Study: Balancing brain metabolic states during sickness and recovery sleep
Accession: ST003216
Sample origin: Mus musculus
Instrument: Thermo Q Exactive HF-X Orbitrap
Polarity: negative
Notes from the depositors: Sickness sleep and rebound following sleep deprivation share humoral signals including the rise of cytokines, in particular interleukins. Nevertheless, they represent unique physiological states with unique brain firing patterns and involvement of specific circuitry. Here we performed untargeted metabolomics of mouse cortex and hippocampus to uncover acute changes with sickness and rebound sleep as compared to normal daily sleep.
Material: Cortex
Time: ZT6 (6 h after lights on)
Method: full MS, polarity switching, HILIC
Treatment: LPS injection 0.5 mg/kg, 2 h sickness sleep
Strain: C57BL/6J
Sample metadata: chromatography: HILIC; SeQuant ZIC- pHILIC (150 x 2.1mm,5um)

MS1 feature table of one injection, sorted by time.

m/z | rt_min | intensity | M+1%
178.915 | 13.85 | 3.9e5 | -
156.942 | 13.85 | 3.3e5 | -
79.715 | 13.85 | 2.8e5 | -
94.990 | 13.86 | 3.5e6 | -
176.960 | 13.86 | 2.3e6 | -
89.024 | 13.86 | 1.3e6 | -
156.930 | 13.86 | 3.2e5 | -
143.107 | 13.88 | 3.5e6 | -
73.029 | 13.88 | 2.8e6 | -
156.949 | 13.88 | 4.1e5 | -
174.937 | 13.90 | 1.1e6 | -
173.104 | 13.92 | 2.0e6 | -
174.943 | 13.92 | 3.4e5 | -
156.930 | 13.92 | 3.4e5 | -
131.082 | 13.94 | 3.2e5 | -
78.959 | 13.96 | 4.6e6 | -
96.969 | 13.96 | 2.7e6 | -
183.112 | 13.98 | 1.8e6 | -
156.961 | 13.98 | 3.2e5 | -
121.029 | 14.00 | 4.7e6 | -
166.993 | 14.00 | 1.2e6 | -
101.060 | 14.01 | 4.6e6 | -
73.029 | 14.01 | 2.7e6 | -
96.969 | 14.01 | 2.7e6 | -
156.950 | 14.01 | 4.1e5 | -
129.092 | 14.05 | 2.5e6 | -
156.962 | 14.05 | 3.5e5 | -
78.959 | 14.07 | 4.4e6 | -
214.936 | 14.09 | 1.5e6 | -
176.960 | 14.11 | 2.2e6 | -
174.939 | 14.11 | 7.7e5 | -
94.990 | 14.13 | 3.4e6 | -
96.960 | 14.13 | 3.9e5 | -
138.019 | 14.16 | 3.7e6 | -
143.107 | 14.16 | 3.5e6 | -
84.009 | 14.16 | 1.9e6 | 6
174.961 | 14.16 | 1.4e6 | -
350.933 | 14.16 | 4.2e5 | -
174.944 | 14.16 | 2.9e5 | -
96.969 | 14.18 | 2.6e6 | -
